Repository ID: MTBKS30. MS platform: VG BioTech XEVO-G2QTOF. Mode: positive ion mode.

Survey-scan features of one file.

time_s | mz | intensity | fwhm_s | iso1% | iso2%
552 | 335.255 | 1.4e2 | 3 | - | -
552 | 497.322 | 1.5e2 | 2 | - | -
552 | 195.989 | 1.4e2 | 5 | - | -
552 | 553.274 | 3.2e2 | 2 | - | -
552 | 281.252 | 1.7e2 | 1 | - | -
552 | 165.981 | 1.6e2 | 3 | - | -
553 | 94.045 | 1.7e2 | 2 | - | -
553 | 147.931 | 2.1e2 | 2 | - | -
553 | 156.991 | 2.6e2 | 3 | - | -
553 | 297.239 | 1.6e2 | 4 | - | -
553 | 261.226 | 2.1e2 | 2 | - | -
554 | 110.019 | 2.6e2 | 5 | - | -
554 | 101.070 | 1.7e2 | 5 | - | -
554 | 186.984 | 2.7e2 | 2 | - | -
554 | 279.233 | 2.3e2 | 6 | - | -
554 | 251.199 | 1.3e2 | 1 | - | -
554 | 354.263 | 2.0e2 | 4 | - | -
555 | 225.187 | 1.3e2 | 4 | - | -
555 | 186.980 | 3.2e2 | 7 | - | -
555 | 255.234 | 1.8e2 | 5 | - | -
556 | 91.508 | 1.6e2 | 3 | - | -
557 | 141.981 | 2.9e2 | 4 | - | -
557 | 327.077 | 1.5e2 | 1 | - | -
557 | 114.017 | 1.2e2 | 4 | - | -
557 | 163.038 | 4.2e2 | 14 | - | -
557 | 176.092 | 1.9e2 | 3 | - | -
557 | 140.994 | 1.9e2 | 4 | - | -
557 | 85.076 | 1.4e2 | 3 | - | -
557 | 284.912 | 1.3e2 | 5 | - | -
558 | 160.093 | 1.3e2 | 7 | - | -
558 | 130.048 | 1.8e2 | 2 | - | -
558 | 413.341 | 1.7e2 | 1 | - | -
558 | 279.230 | 2.0e2 | 3 | - | -
558 | 186.984 | 1.8e2 | 2 | - | -
558 | 1102.831 | 1.7e2 | 1 | - | -
558 | 153.127 | 1.4e2 | 1 | - | -
559 | 377.318 | 1.4e2 | 2 | - | -
559 | 171.148 | 1.4e2 | 2 | - | -
559 | 156.987 | 2.5e2 | 2 | - | -
559 | 91.505 | 1.5e2 | 1 | - | -
559 | 160.098 | 1.2e2 | 3 | - | -
560 | 186.981 | 4.5e2 | 2 | 13 | -
560 | 113.016 | 3.3e2 | 5 | - | -
560 | 147.931 | 2.3e2 | 5 | - | -
560 | 148.059 | 1.5e2 | 2 | - | -
560 | 195.996 | 1.3e2 | 7 | - | -
560 | 156.992 | 2.8e2 | 1 | - | -
560 | 223.989 | 1.9e2 | 4 | - | -
560 | 327.376 | 1.3e2 | 2 | - | -
560 | 132.531 | 1.2e2 | 2 | - | -
560 | 449.104 | 2.0e2 | 1 | - | -
560 | 255.236 | 1.7e2 | 1 | - | -
561 | 190.958 | 1.9e2 | 2 | - | -
561 | 94.045 | 1.6e2 | 3 | - | -
561 | 297.250 | 1.2e2 | 3 | - | -
561 | 158.960 | 2.1e2 | 5 | - | -
561 | 149.929 | 1.4e2 | 9 | - | -
561 | 182.962 | 1.3e2 | 1 | - | -
561 | 521.344 | 2.5e2 | 6 | - | -
561 | 297.241 | 1.6e2 | 3 | - | -
561 | 158.004 | 1.4e2 | 11 | - | -
562 | 153.125 | 2.1e2 | 3 | - | -
562 | 281.242 | 1.7e2 | 4 | - | -
562 | 148.063 | 1.2e2 | 1 | - | -
562 | 267.172 | 1.5e2 | 3 | - | -
562 | 326.375 | 3.0e2 | 4 | - | -
562 | 140.997 | 2.6e2 | 1 | - | -
562 | 113.014 | 2.5e2 | 2 | - | -
563 | 110.018 | 1.9e2 | 7 | - | -
563 | 279.230 | 2.0e2 | 4 | - | -
563 | 143.959 | 1.3e2 | 2 | - | -
563 | 281.246 | 2.4e2 | 1 | - | -
563 | 171.151 | 2.2e2 | 3 | - | -
563 | 224.168 | 2.0e2 | 5 | - | -
564 | 188.957 | 1.9e2 | 2 | - | -
564 | 326.378 | 2.8e2 | 4 | - | -
564 | 110.021 | 1.3e2 | 3 | - | -
564 | 255.232 | 2.3e2 | 2 | - | -
564 | 355.101 | 1.4e2 | 1 | - | -
564 | 190.957 | 1.8e2 | 1 | - | -
565 | 224.160 | 1.6e2 | 4 | - | -
565 | 91.502 | 3.3e2 | 5 | - | -
567 | 158.962 | 2.7e2 | 3 | - | -
567 | 356.157 | 2.0e2 | 4 | - | -
567 | 195.992 | 1.5e2 | 3 | - | -
567 | 143.955 | 1.2e2 | 3 | - | -
567 | 279.234 | 2.5e2 | 3 | - | -
567 | 195.996 | 1.7e2 | 4 | - | -
567 | 176.094 | 1.6e2 | 5 | - | -
567 | 149.930 | 1.2e2 | 4 | - | -
567 | 151.033 | 1.2e2 | 4 | - | -
567 | 148.060 | 2.1e2 | 2 | - | -
567 | 313.271 | 1.8e2 | 2 | - | -
567 | 182.961 | 1.7e2 | 7 | - | -
568 | 142.123 | 1.7e2 | 3 | - | -
568 | 297.239 | 1.3e2 | 3 | - | -
568 | 253.216 | 1.2e2 | 1 | - | -
568 | 311.257 | 1.8e2 | 2 | - | -
568 | 331.281 | 1.2e2 | 3 | - | -
568 | 112.517 | 3.5e2 | 11 | - | -
